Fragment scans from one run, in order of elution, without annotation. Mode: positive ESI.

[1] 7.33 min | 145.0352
peaks:
  62.930: 49.7
  78.998: 3.1
  90.029: 2.2
  97.008: 12.0
  103.956: 13.9
  121.966: 100.0
  122.019: 67.6
  145.035: 20.9

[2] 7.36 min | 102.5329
peaks:
  56.965: 100.0
  70.013: 11.5
  79.018: 48.6
  88.024: 18.0

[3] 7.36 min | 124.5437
peaks:
  83.061: 100.0
  84.045: 17.8
  84.056: 21.9
  107.061: 28.8

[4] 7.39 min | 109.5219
peaks:
  69.045: 3.5
  72.938: 5.7
  77.999: 12.8
  86.007: 4.3
  87.004: 100.0
  90.948: 2.4
  96.010: 13.6
  98.014: 4.4
  99.014: 2.2

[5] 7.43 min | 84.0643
peaks:
  51.932: 6.4
  56.050: 100.0
  82.024: 6.1

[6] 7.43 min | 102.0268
peaks:
  56.965: 100.0
  70.013: 12.9
  79.018: 39.3
  88.023: 19.5

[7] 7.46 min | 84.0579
peaks:
  56.050: 52.7
  84.056: 100.0

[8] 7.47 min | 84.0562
peaks:
  56.050: 50.7
  84.056: 100.0

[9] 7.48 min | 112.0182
peaks:
  56.965: 6.4
  61.040: 5.6
  62.975: 4.1
  68.008: 6.9
  75.888: 4.4
  77.013: 8.5
  79.997: 5.1
  86.019: 5.4
  89.002: 100.0
  98.008: 49.7
  112.018: 28.2

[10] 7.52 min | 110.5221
peaks:
  56.966: 7.8
  69.045: 7.6
  70.066: 2.6
  72.938: 5.5
  77.999: 13.6
  87.004: 100.0
  88.005: 29.9
  88.024: 4.5
  90.948: 4.8
  96.010: 10.6
  97.010: 17.9
  99.014: 7.2

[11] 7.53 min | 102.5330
peaks:
  56.965: 100.0
  70.013: 7.3
  79.018: 32.4
  88.024: 16.5

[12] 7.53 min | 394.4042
peaks:
  55.055: 21.9
  57.070: 7.8
  58.066: 7.9
  67.055: 3.1
  69.070: 64.5
  71.086: 3.8
  81.070: 15.1
  83.086: 22.4
  89.060: 7.4
  95.086: 16.0
  97.101: 10.5
  100.112: 27.2
  109.101: 8.3
  111.117: 8.7
  118.123: 92.1
  123.116: 2.8
  195.122: 15.4
  258.845: 2.2
  394.403: 100.0

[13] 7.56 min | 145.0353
peaks:
  62.930: 39.9
  84.960: 2.2
  103.956: 10.4
  121.966: 100.0
  122.019: 33.9
  145.035: 10.3

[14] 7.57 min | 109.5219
peaks:
  69.045: 5.6
  72.938: 3.1
  77.999: 13.5
  86.007: 4.0
  87.004: 100.0
  90.948: 4.0
  96.010: 12.5
  98.014: 3.6

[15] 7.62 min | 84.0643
peaks:
  56.050: 100.0
  70.026: 50.1
  70.094: 7.3

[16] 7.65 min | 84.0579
peaks:
  56.050: 52.7
  84.056: 100.0

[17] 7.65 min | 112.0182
peaks:
  56.966: 7.7
  77.013: 8.9
  86.019: 6.1
  88.005: 6.1
  89.002: 100.0
  94.065: 4.8
  95.025: 6.2
  98.008: 67.2
  100.013: 6.0
  112.018: 25.1

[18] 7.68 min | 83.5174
peaks:
  53.193: 14.9
  56.050: 100.0
  56.329: 17.1
  63.784: 14.9

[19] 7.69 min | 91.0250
peaks:
  56.076: 17.6
  65.039: 32.8
  70.014: 39.6
  70.018: 100.0

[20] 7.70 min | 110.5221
peaks:
  56.965: 4.2
  69.045: 7.5
  69.934: 3.3
  69.938: 3.5
  70.066: 3.0
  72.938: 8.6
  77.999: 12.3
  87.004: 100.0
  88.005: 44.2
  90.948: 5.5
  96.010: 11.9
  97.010: 24.8
  99.014: 9.0

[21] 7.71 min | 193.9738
peaks:
  58.066: 24.6
  107.049: 19.7
  135.044: 100.0
  170.957: 2.3

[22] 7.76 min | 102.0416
peaks:
  56.965: 100.0
  70.013: 12.6
  79.018: 40.9
  88.024: 19.1

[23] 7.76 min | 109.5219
peaks:
  67.055: 2.3
  69.045: 5.6
  72.938: 4.3
  74.998: 2.1
  77.999: 13.5
  86.007: 3.5
  87.004: 100.0
  89.009: 2.3
  90.948: 3.1
  93.045: 2.3
  96.010: 12.4
  98.014: 6.1

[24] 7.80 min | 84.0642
peaks:
  56.050: 100.0

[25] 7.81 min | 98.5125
peaks:
  56.965: 100.0
  57.045: 30.1
  69.938: 5.6
  70.066: 8.1

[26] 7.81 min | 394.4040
peaks:
  51.936: 2.2
  55.055: 20.9
  57.071: 12.1
  67.055: 4.8
  69.070: 68.6
  81.070: 22.1
  83.086: 29.8
  86.097: 35.4
  95.086: 16.4
  97.101: 19.0
  109.102: 4.5
  111.117: 12.3
  118.123: 100.0
  394.402: 65.5

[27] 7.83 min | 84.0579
peaks:
  56.050: 52.0
  84.056: 100.0

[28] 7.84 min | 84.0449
peaks:
  56.050: 17.6
  84.045: 100.0

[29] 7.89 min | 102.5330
peaks:
  56.965: 100.0
  70.013: 8.8
  79.018: 37.6
  88.024: 20.7

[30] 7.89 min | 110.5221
peaks:
  56.965: 3.9
  69.045: 10.3
  70.066: 3.7
  72.938: 9.7
  77.999: 9.8
  87.004: 100.0
  88.005: 65.0
  90.948: 4.2
  93.045: 4.2
  96.010: 12.5
  97.010: 32.2
  99.013: 6.7
  106.015: 3.5

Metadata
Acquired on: Q Exactive Plus
State: MO
Extract: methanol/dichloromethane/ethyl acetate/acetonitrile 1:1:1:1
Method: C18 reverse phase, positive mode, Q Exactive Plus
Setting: city: Blue Springs
Material: backyard soil
Study: Universtiy of Oklahoma USA soils 2019
Accession: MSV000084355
